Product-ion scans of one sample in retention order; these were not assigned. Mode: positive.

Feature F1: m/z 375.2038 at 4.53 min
strong (>30%): 104.0776 133.0852 175.0865 239.0750 255.1219 267.2234 274.8917 294.1879 309.2467 313.1422 332.1953 335.2233 359.1424 359.2065 373.1999
medium (5-30%): 228.1182 269.0330 269.0495

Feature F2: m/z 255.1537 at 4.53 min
strong (>30%): 195.1376 237.1525
medium (5-30%): 150.1329 151.1504 173.1292 191.1385 212.9487

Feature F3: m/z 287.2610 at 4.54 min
strong (>30%): 226.2173
medium (5-30%): 227.2217 270.2449
weak (<5%): 199.1791 238.1282 243.1366 243.2025 271.2440

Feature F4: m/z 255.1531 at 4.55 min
strong (>30%): 195.1393
medium (5-30%): 137.0555 149.1304 151.1434 159.0915 193.1451 232.0017 238.2343

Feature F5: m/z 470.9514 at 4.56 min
strong (>30%): 247.0056 249.0025
medium (5-30%): 185.0134 224.9725 468.9743
weak (<5%): 89.0624 117.0857 133.0912 146.9862 147.1099 160.9774 162.9797 180.0283 187.0117 206.1364 250.9987 451.3592 469.2854

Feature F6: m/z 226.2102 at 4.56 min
strong (>30%): 113.0956 184.9013
medium (5-30%): 209.1473

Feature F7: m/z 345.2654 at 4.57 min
strong (>30%): 226.2160
medium (5-30%): 227.2189
weak (<5%): 228.2236

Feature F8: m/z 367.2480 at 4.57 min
strong (>30%): 163.1134 174.1408 198.1321 201.8921 224.1082 257.1657 301.0641 303.1946 304.2206 305.2189 306.2205 316.2221 321.2028 331.2050 331.2489 337.1437 350.1998 365.6664

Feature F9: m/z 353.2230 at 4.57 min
strong (>30%): 271.2048 289.2113 290.2187 307.2201 335.2189
medium (5-30%): 108.0869 135.1140 179.1033 203.1467 203.2025 231.1724 243.2114 255.1773 272.1955 279.2340 288.2114 320.0138 335.1308

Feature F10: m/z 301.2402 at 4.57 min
strong (>30%): 226.2161 227.2178 263.0164 266.2498 284.2234 284.2600 285.2220
medium (5-30%): 225.1286 235.2102 254.0349 261.1902 267.2376 284.1937 299.1889
weak (<5%): 194.8434

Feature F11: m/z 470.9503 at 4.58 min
strong (>30%): 89.0584 136.0607 185.0148 187.0089 189.1167 222.9681 224.9647 237.0749 247.0011 249.0042 264.0131 337.6774
medium (5-30%): 98.9848 133.0988 147.1006 184.9536 355.1962 454.3486

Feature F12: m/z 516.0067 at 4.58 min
strong (>30%): 89.0615 133.0836 150.0561 177.1145 193.0469 196.8867 247.0062 248.9979 309.1933 316.8537 385.0884 413.1966 468.9767 485.8143 496.5824 513.2690 514.2863 514.3348

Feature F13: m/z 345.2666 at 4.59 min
strong (>30%): 226.2161 240.2306
medium (5-30%): 227.2207 241.2339 343.1853 343.2136 343.2996
weak (<5%): 123.0775 147.0985 193.1027 228.1236 228.2188 235.1065 242.2467 286.1967 330.2057 338.1513 343.3508

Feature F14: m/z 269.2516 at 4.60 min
strong (>30%): 224.1117 251.0096 251.1981 252.2017
medium (5-30%): 125.0920 147.1194 208.1259

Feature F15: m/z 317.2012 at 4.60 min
strong (>30%): 159.1163 215.1449 255.2062 271.2071 299.1997
medium (5-30%): 95.0897 121.1030 139.0807 149.0580 163.1104 173.0970 189.1273 209.1246 234.1280 249.1564 253.1565 261.1466 272.2101

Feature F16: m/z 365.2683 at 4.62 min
strong (>30%): 126.0543 240.2325 262.2136 307.2699
medium (5-30%): 81.0680 215.1522 234.1792 241.2373 255.1854 257.1894 263.2187 285.1801 301.1806 308.2718 313.1888 323.0338 347.1832 354.2615

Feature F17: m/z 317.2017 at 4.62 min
strong (>30%): 149.0649 243.2108 267.2381 271.2093 299.1944 301.2181 315.1916
medium (5-30%): 173.1003 185.0961 188.1128 193.9957 211.1488 215.1390 216.1449 223.1677 224.0316 226.2140 253.1898

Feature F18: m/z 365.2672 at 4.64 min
strong (>30%): 240.2328 262.2132 307.2743
medium (5-30%): 126.0507 147.1056 150.0926 157.1250 183.1758 241.2348 263.2229 269.1855 275.1599 303.2317 308.2822 318.1790 321.2975 349.2025 349.2585

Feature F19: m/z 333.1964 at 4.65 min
strong (>30%): 287.2018 333.2011
medium (5-30%): 121.0607 142.0613 149.0447 149.0666 155.1075 173.1322 178.9057 189.1599 195.1057 197.1291 257.1958 269.1498 289.2120 307.1522 316.2059 317.2079

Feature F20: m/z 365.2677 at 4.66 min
strong (>30%): 190.0741 199.1506 262.2157 289.1395 307.2692 308.2781 349.2141
medium (5-30%): 228.1196 252.8762 262.1909 273.1886 278.1146 309.2227 309.3012 323.2269 333.2155 347.1962 363.1766

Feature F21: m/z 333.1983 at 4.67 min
strong (>30%): 177.1261 187.8842 188.1831 207.1365 208.1096 223.1444 230.1474 239.1480 256.1743 259.2025 267.1338 298.0736 315.1711 331.1828 331.2128 333.1998
medium (5-30%): 268.1818 315.2021

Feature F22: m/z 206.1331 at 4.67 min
strong (>30%): 188.1294 206.1367
medium (5-30%): 76.0752 80.9466 149.0926 167.0062 169.1155 170.1169

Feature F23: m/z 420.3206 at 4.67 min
strong (>30%): 125.1297 135.0913 146.0776 147.0756 190.1082 231.1252 240.2241 261.1398 270.2372 296.2013 309.1427 340.1206 353.7438 382.2038 401.2140 401.2420 402.2137 403.1626

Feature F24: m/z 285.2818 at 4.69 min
strong (>30%): 240.2314
medium (5-30%): 183.1755 241.2287 242.2390 242.2816 243.1335 256.2286
weak (<5%): 134.1016 246.7583

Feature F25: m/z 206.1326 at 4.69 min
strong (>30%): 102.0565 103.0691 170.1172 188.1296

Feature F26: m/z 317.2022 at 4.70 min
strong (>30%): 271.2041 301.2123
medium (5-30%): 151.0616 163.1127 164.1146 169.0655 175.1060 213.1708 215.1507 234.1650 243.2118 271.2488 275.1653 279.0438 299.1954 300.2525 315.1228 315.1821

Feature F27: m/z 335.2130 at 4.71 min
strong (>30%): 271.2036 289.2166
medium (5-30%): 119.0896 159.0809 173.0965 187.1481 189.1284 219.1023 240.1492 243.2184 244.2099 253.1994 259.1716 272.2095 273.2220 289.1791 290.2124 317.2225

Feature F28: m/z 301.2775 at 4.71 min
strong (>30%): 240.2311
medium (5-30%): 240.2640 241.2340 255.2031 298.2887
weak (<5%): 121.1056 132.0668 133.0984 145.1001 147.1138 173.1281 208.0932 237.1805 240.2880 241.1535 258.0242 259.1729 265.1887

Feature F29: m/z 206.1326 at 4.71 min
strong (>30%): 188.1265
medium (5-30%): 103.0727 170.1210 171.1199 171.8157

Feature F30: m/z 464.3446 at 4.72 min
strong (>30%): 147.1028 153.1000 179.0690 234.1377 242.2607 244.2281 250.1735 254.2135 301.1951 343.2835 371.2950 393.1984 400.2572 401.2282 407.1206 409.1403 430.2084 433.0305

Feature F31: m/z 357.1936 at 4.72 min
strong (>30%): 95.0857 116.0689 133.0912 149.0601 157.0269 159.0847 159.1186 181.1230 205.1506 226.2143 246.1566 296.1561 297.2543 321.2273 323.1874 341.2502 355.1776 355.3235

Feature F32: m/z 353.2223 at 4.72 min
strong (>30%): 215.1375 261.1581 273.2152 289.2155 323.1315 335.2227 351.2135
medium (5-30%): 123.0798 138.0618 188.1464 219.0975 227.1771 256.2242 301.1824 308.2294 316.1945 317.1160 336.2346

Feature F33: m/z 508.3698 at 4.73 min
strong (>30%): 89.0554 103.0724 133.0874 146.0810 166.0859 202.1801 206.0640 223.1471 228.1253 238.1259 257.0779 294.1883 311.1949 313.1794 388.2512 430.8360 471.1964 492.3688

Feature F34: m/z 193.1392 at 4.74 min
strong (>30%): 82.0635 83.0736 84.0807 138.1277
medium (5-30%): 109.0899 111.1145 121.1087 135.0531 151.0535 177.1646 193.1411
weak (<5%): 83.8874 110.9462

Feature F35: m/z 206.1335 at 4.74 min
strong (>30%): 102.0529 103.0764 105.0288 161.1289 179.0349 188.1296
medium (5-30%): 172.0429

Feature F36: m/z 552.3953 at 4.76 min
strong (>30%): 89.0563 102.0557 103.0371 131.0663 133.0819 175.0969 177.1094 206.0553 209.1452 235.1505 318.1210 347.2260 383.2079 436.0932 436.2097 463.3759 517.2487 536.3826

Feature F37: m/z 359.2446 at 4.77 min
strong (>30%): 115.0876 226.2154 297.2523
medium (5-30%): 89.0620 103.0418 116.0673 117.0720 133.1049 154.9346 227.2160 241.1796 254.2553 287.2677 288.2762 316.1531 317.1080 341.2102 355.8515

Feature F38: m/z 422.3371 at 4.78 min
strong (>30%): 178.1050 254.1635 270.2460 286.2710 330.2971 331.3066 345.3122 364.0981 379.1839 420.3336 420.3717
medium (5-30%): 199.0318 217.1235 224.2332 231.0722 235.1499 303.8459 401.1122

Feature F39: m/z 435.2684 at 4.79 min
strong (>30%): 122.0470 131.0849 133.0845 139.0550 228.1181 231.1627 241.1808 249.1426 252.9847 293.1921 305.2180 306.1924 332.2837 351.1761 374.0601 416.2399 417.0694 417.2867

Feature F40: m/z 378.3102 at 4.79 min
strong (>30%): 88.0689 114.0622 172.0331 206.1373 314.2662 319.2343 320.2324 327.2647 333.1986 336.2193 337.1251 337.2421 338.2447 358.0070 358.2908 375.7362 376.2135 376.2910

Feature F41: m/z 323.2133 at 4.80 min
strong (>30%): 173.1305 259.2047
medium (5-30%): 161.1322 174.1350 241.1959 243.2097 260.2095 277.2151 287.1979 288.2006 305.2091 306.2191
weak (<5%): 121.0981 173.1064 185.1312 225.1504 242.2056 278.2234

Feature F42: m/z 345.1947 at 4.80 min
strong (>30%): 240.2327
medium (5-30%): 144.9922 170.1658 226.2103 241.2312 241.2619 250.1640 275.0907 327.1646 343.2863
weak (<5%): 172.8399 212.0908 240.7916 254.2451 273.1804 285.1829 343.1908 343.3094

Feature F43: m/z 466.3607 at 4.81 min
strong (>30%): 286.2747 330.2935 374.3232
medium (5-30%): 86.0563 110.0350 176.1259 192.1196 194.1367 237.1516 270.2450 347.1656 418.3637 425.1963 448.3660 457.7474 464.2594 464.3541 464.4248

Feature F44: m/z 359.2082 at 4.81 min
strong (>30%): 115.0857 226.2171 231.1860 254.2431 297.2561 341.2056 357.2777
medium (5-30%): 81.0627 121.0698 133.0976 244.2316 255.2092 299.2552 300.2904 305.1694 317.6665 323.1991 357.1735

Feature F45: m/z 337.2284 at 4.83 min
strong (>30%): 109.1020 245.2262 255.2113 273.2194 291.2314 301.2149 319.2267
medium (5-30%): 123.1154 147.1142 193.1232 246.2311 256.2150 271.2057 292.2314 302.2213 317.2094 320.2311 335.2215

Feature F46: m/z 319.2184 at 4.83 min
strong (>30%): 255.2074 273.2215
medium (5-30%): 109.0994 123.1198 171.1147 173.1347 175.1098 186.1388 191.1446 193.1205 199.1475 216.1552 253.1916 271.2048 274.2231 301.2178 317.1731 317.2106

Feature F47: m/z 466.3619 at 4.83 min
strong (>30%): 101.0590 272.2548 286.2852 298.1876 334.1343 374.3144 464.3205
medium (5-30%): 87.0408 132.1077 173.1366 207.0530 251.1703 319.1556 386.1021 402.0947 449.2546 463.7512 463.7988

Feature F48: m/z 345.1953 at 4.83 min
strong (>30%): 226.2146 240.2313
medium (5-30%): 239.9370 240.1934 240.2787 241.1164 241.2350 242.2336 254.2486 259.1703 285.1936 287.0807 329.1544 343.1839 343.2919

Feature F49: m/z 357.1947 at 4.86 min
strong (>30%): 133.0964 224.9574 226.2123 254.2494 255.9914 288.9086 293.2121 293.3140 312.2189 320.2371 321.2040 322.2578 332.3049 340.2101 341.2105
medium (5-30%): 321.0336

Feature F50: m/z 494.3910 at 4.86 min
strong (>30%): 256.2675 300.2878 301.2987 344.3191 388.3474 432.3693
medium (5-30%): 111.0461 157.0794 177.1085 257.2588 282.2396 295.1338 307.2272 345.3141 391.1524 407.1257 433.1411 433.3696

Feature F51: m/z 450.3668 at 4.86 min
strong (>30%): 97.0995 117.0901 149.0570 170.0942 228.1020 234.1799 256.2680 257.2565 267.7021 300.2823 333.7386 358.3028 388.3375 397.2010 404.1408 414.3134 432.3823 445.1712

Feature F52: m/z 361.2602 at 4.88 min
strong (>30%): 212.2369 226.2165
medium (5-30%): 227.2229
weak (<5%): 207.1283 213.2404 228.2197 256.2669 277.1805 291.2247 317.2177 319.2192 327.0529 359.2119

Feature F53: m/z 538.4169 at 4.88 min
strong (>30%): 133.0834 256.2627 300.2880 344.3168
medium (5-30%): 127.1097 178.1142 193.0473 204.0702 238.2532 256.2233 257.2613 388.3024 388.3355 432.3642 437.2410 520.4200 521.4359 535.2046

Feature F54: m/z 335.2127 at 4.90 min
strong (>30%): 271.2045 289.2167 317.2168 333.1682
medium (5-30%): 113.0961 114.1024 147.1167 157.1013 199.1481 201.1628 203.1397 229.1571 243.2070 273.2178 290.2182 307.2377 318.1914 318.2203

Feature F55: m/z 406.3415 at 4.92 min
strong (>30%): 212.2365
medium (5-30%): 213.2401
weak (<5%): 144.9964 212.2681 213.2145 253.2647 255.0481 265.2718 290.1151 292.8292 309.0082 311.1989 339.9085 345.2092 349.1433 358.6625 389.2225 404.3461

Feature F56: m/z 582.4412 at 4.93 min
strong (>30%): 177.1115 388.3422 432.3641 433.3909
medium (5-30%): 105.1090 175.0976 206.0555 237.0726 266.1703 333.1779 341.0611 385.1559 389.3382 402.6651 429.1057 433.3623 530.2783 548.2594

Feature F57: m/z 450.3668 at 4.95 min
strong (>30%): 212.2357
medium (5-30%): 213.2410
weak (<5%): 157.0999 212.0182 254.2561 257.2273 274.1808 284.1702 294.0976 332.1813 336.1291 347.1942 393.1329 407.3241 415.1182 417.2339 431.2213 448.3637

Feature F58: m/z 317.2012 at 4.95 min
strong (>30%): 151.1485 164.1196 187.1154 227.1746 229.1573 241.1575 243.2071 271.2072 277.1782 301.2159
medium (5-30%): 169.0977 171.1156 220.0274 256.1804 273.0284 273.2231 303.1246 315.1991

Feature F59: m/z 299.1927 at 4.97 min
strong (>30%): 131.0873 139.1109 145.1018 169.1025 195.1284 211.1413 226.0987 240.1895 240.2417 242.2501 253.1551 255.2141 255.2551 256.2078 257.2422 283.1717 284.1782 297.1891

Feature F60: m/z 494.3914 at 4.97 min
strong (>30%): 212.2379
medium (5-30%): 164.9177 183.0980 193.0464 199.9617 203.8566 213.8399 219.1675 233.0628 239.1486 363.0891 400.1707 431.2835 435.2660 447.7176 479.1962 492.2326 492.3766

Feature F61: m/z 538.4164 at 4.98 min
strong (>30%): 212.2356
medium (5-30%): 110.0347 124.0794 134.0869 177.1200 193.0511 213.2460 214.1679 220.0934 229.1198 233.1191 265.2300 350.9755 365.2697 433.3075 449.7417 454.1615 457.2216

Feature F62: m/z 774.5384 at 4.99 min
strong (>30%): 774.5474
medium (5-30%): 124.0832 133.0840 177.1087 184.0399 193.0483 201.0886 221.1370 352.2357 394.2430 441.3188 462.3958 506.4057 662.5439 772.5257
weak (<5%): 237.0816 551.4317 695.6437

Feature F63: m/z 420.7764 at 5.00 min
strong (>30%): 419.2359
medium (5-30%): 133.0888 172.0610 202.1164 226.2516 239.1467 265.2072 268.1114 273.2176 276.1416 291.8122 302.0977 308.2426 359.2144 368.2275 395.1866 401.2820 418.3219

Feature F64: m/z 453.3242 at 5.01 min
strong (>30%): 187.1476 201.1642 219.1752 235.1699 247.1678 407.3293
medium (5-30%): 175.1496 191.1400 191.1825 199.1467 202.1664 213.1610 215.1780 233.1933 248.1720 408.3334 409.3463 435.3284

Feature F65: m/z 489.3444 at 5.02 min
strong (>30%): 87.0606 102.0672 119.0881 127.1027 159.9751 165.0984 187.1420 189.1619 201.1607 219.1754 220.1829 229.1534 247.1707 407.3223 435.3187 444.3703 453.3370 486.8289

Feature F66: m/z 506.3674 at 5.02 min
strong (>30%): 159.1162 407.3257 435.3318 453.3371 454.3269
medium (5-30%): 87.0438 125.0989 133.0793 175.1490 205.1702 216.1883 261.1874 303.2033 325.0700 367.2271 380.9650 408.3291 436.3271

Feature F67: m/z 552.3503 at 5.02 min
strong (>30%): 149.0245 193.0479 511.3364 512.3442
medium (5-30%): 191.1215 194.0496 206.0600 228.1227 341.0589 349.1624 385.0948 386.0887 549.8330 550.6189 552.3563
weak (<5%): 161.0773 526.9998 532.0660

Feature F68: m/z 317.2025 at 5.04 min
strong (>30%): 215.1410 243.1333 271.2067 272.2051
medium (5-30%): 131.0858 161.1272 170.1073 173.1337 197.1303 215.2074 217.1253 243.2137 249.0364 253.1955 256.1802 273.2236 299.2020 301.2108

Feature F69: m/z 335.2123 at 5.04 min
strong (>30%): 317.2116
medium (5-30%): 139.0738 149.0249 173.0962 173.1334 199.1530 211.1478 213.1625 215.1413 253.1953 261.1450 271.2022 272.2040 273.2222 299.2005 316.2053 318.2155 319.2311

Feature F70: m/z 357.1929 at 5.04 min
strong (>30%): 179.0329 211.1389 215.1359 234.1579 241.9910 248.1722 254.2508 285.1101 313.0460 321.0828 337.1844 339.1901 340.2040
medium (5-30%): 355.1695

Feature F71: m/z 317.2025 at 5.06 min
strong (>30%): 215.1418 253.1925 271.2072
medium (5-30%): 123.1190 159.0807 159.1140 171.1160 185.1320 187.1532 197.1413 200.1165 211.1470 216.1472 254.2005 261.1463 272.2110 299.2023 301.2131

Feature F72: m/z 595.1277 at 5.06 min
strong (>30%): 193.0498 237.0749 385.0925 577.1359 578.1420
medium (5-30%): 149.0214 177.1118 193.0836 194.0532 341.0623 342.0665 359.0797 386.0913 387.1100 429.1184 533.1052 579.1503
weak (<5%): 381.2398

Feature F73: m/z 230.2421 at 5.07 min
strong (>30%): 89.0630 118.0657 118.9903 144.0008 181.0138 189.1218 212.2367

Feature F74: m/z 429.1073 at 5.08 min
strong (>30%): 193.0472 341.0684 385.0930
medium (5-30%): 155.1155 171.1234 178.0688 194.0530 226.1067 237.0733 254.2489 255.2444 268.2628 297.0319 301.1842 314.0855 326.0864 386.1055 395.1635

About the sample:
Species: Homo sapiens
Mass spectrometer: maXis
Preparation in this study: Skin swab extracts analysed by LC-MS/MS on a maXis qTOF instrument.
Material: skin swab extract
Study: skin swabs
Accession: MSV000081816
